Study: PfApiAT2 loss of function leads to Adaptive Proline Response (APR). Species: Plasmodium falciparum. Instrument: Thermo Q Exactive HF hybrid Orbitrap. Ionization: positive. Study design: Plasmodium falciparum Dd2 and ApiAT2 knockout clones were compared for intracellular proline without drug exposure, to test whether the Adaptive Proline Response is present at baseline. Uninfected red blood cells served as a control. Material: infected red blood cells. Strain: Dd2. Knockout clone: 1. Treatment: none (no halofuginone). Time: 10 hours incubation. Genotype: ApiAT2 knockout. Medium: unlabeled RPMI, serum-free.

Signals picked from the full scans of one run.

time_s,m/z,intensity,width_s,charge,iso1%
605,124.087,7.5e5,2,-,-
605,187.218,2.6e5,2,-,-
605,118.086,2.2e6,17,-,-
606,223.634,7.8e5,4,-,-
606,144.982,1.0e6,18,-,-
606,186.213,5.4e5,10,-,-
606,286.104,3.3e5,5,1,15
606,187.218,2.8e5,3,-,-
607,125.986,1.7e6,3,-,-
607,129.139,6.6e5,43,-,-
607,186.214,4.6e5,10,-,-
608,72.081,1.3e6,2,-,-
608,244.111,3.1e5,3,1,15
608,124.087,8.4e5,5,-,-
608,186.213,5.2e5,9,-,-
609,72.081,1.2e6,5,-,-
609,272.171,2.7e5,4,-,-
609,129.139,5.4e5,1,1,12
609,186.214,4.4e5,4,-,-
609,187.218,2.4e5,1,-,-
611,187.218,2.8e5,1,-,-
611,125.986,1.7e6,3,-,-
612,187.218,2.5e5,2,-,-
613,118.065,7.5e5,10,-,-
613,124.087,7.4e5,5,-,-
613,215.618,6.4e5,4,-,-
613,324.212,4.4e5,13,-,-
614,72.081,8.9e5,2,-,-
614,118.087,1.9e6,3,-,-
614,309.228,6.3e5,5,1,17
615,125.986,1.3e6,4,-,-
615,253.129,3.1e5,4,-,-
615,187.218,2.5e5,4,-,-
616,72.081,8.8e5,7,-,-
617,124.087,7.7e5,3,-,-
617,186.213,5.1e5,7,-,-
617,83.060,3.8e5,4,-,-
618,266.147,2.6e5,3,1,12
618,122.587,8.7e5,4,-,-
619,129.139,6.2e5,6,-,-
619,186.213,4.8e5,4,-,-
619,125.986,1.3e6,1,-,-
620,118.065,6.9e5,6,-,-
621,125.986,1.5e6,5,-,-
621,384.771,3.4e5,4,2,53
621,187.218,2.6e5,1,-,-
621,118.086,2.1e6,6,-,-
622,186.214,5.0e5,4,-,-
622,123.056,4.8e5,18,-,-
622,355.154,3.9e5,5,-,-
622,186.233,2.5e5,22,-,-
623,72.081,7.6e5,5,-,-
623,167.013,7.4e5,5,-,-
623,124.087,6.7e5,5,-,-
623,188.115,8.4e5,5,2,19
623,186.230,5.6e5,30,-,-
623,156.149,3.2e5,6,-,-
623,187.218,2.5e5,3,-,-
624,124.087,6.8e5,4,-,-
625,399.144,2.1e6,7,1,19
625,118.087,1.9e6,2,-,-
625,125.986,1.3e6,2,-,-
626,75.100,2.9e5,27,-,-
626,186.213,5.3e5,8,-,-
627,118.065,6.9e5,6,-,-
627,84.960,5.3e5,6,-,-
628,187.218,2.8e5,5,-,-
628,175.144,1.7e6,5,1,11
629,125.986,1.4e6,6,-,-
629,72.081,7.1e5,1,-,-
629,129.139,7.1e5,9,-,-
629,351.205,5.9e5,5,1,16
630,252.144,6.0e5,5,-,-
630,186.214,5.9e5,9,-,-
630,214.079,4.0e5,81,-,-
630,236.079,6.2e5,5,-,-
630,124.087,6.9e5,3,-,-
631,154.134,9.6e5,5,1,9
631,220.105,7.3e5,5,-,-
631,131.162,6.6e5,52,-,-
632,113.108,6.0e5,3,-,-
632,187.218,2.8e5,4,-,-
632,257.172,2.6e5,6,-,-
633,113.108,1.0e6,1,-,-
633,124.087,6.6e5,2,-,-
634,278.207,3.0e5,7,1,16
634,214.098,3.0e5,34,-,-
634,118.086,2.4e6,9,-,-
634,163.133,1.7e6,30,-,-
634,125.986,1.5e6,3,-,-
634,256.850,1.0e6,1,3,32
634,111.039,9.1e5,2,-,-
634,167.013,8.7e5,16,-,-
634,144.982,8.2e5,50,-,-
634,124.087,7.1e5,1,-,-
634,83.060,4.4e5,15,-,-
634,187.218,2.6e5,2,-,-
635,104.107,9.0e5,2,-,-
635,186.213,5.2e5,9,-,-
635,113.107,1.8e6,4,1,6
